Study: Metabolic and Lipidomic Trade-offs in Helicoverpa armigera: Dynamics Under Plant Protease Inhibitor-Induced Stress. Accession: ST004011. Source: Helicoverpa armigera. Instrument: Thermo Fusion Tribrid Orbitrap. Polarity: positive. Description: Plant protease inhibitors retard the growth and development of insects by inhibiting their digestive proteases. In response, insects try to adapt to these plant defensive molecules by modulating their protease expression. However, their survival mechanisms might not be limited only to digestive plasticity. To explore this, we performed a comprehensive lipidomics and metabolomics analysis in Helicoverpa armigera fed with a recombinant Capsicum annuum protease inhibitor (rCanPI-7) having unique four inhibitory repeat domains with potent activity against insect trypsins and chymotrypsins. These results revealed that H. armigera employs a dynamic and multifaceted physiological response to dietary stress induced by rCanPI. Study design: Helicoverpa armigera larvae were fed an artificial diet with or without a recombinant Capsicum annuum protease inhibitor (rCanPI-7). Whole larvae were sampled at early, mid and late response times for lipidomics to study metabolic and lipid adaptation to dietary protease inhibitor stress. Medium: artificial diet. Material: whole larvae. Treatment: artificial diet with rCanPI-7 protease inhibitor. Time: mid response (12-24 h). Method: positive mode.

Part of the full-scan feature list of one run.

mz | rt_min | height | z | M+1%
616.816 | 17.36 | 8.1e4 | - | -
414.270 | 17.39 | 4.6e4 | - | -
1073.021 | 17.42 | 1.5e5 | 1 | 75
407.332 | 17.42 | 8.1e4 | - | -
1048.010 | 17.45 | 9.8e4 | 1 | 48
686.440 | 17.45 | 6.6e4 | - | -
352.897 | 17.48 | 2.0e5 | - | -
886.768 | 17.48 | 1.1e5 | 1 | 25
1022.744 | 17.48 | 7.8e4 | - | -
820.778 | 17.48 | 7.1e4 | - | -
954.757 | 17.51 | 9.7e4 | - | -
684.803 | 17.51 | 8.3e4 | - | -
956.754 | 17.51 | 7.4e4 | - | -
1158.719 | 17.51 | 5.8e4 | 1 | 43
818.781 | 17.54 | 1.2e5 | - | -
1024.741 | 17.54 | 5.9e4 | - | -
559.518 | 17.54 | 4.2e4 | - | -
888.766 | 17.57 | 7.5e4 | - | -
709.825 | 17.57 | 4.2e4 | - | -
1092.729 | 17.60 | 5.8e4 | - | -
1160.717 | 17.60 | 5.1e4 | - | -
621.394 | 17.63 | 1.1e5 | 1 | 23
599.882 | 17.66 | 7.8e4 | - | -
1090.731 | 17.66 | 7.5e4 | - | -
1114.056 | 17.66 | 5.0e4 | - | -
587.549 | 17.66 | 4.7e4 | - | -
665.420 | 17.66 | 4.5e4 | 2 | 107
687.432 | 17.66 | 4.3e4 | 2 | 80
823.796 | 17.66 | 4.2e4 | - | -
993.765 | 17.66 | 4.1e4 | 1 | 62
643.407 | 17.69 | 7.1e4 | 2 | 75
726.829 | 17.72 | 6.2e4 | - | -
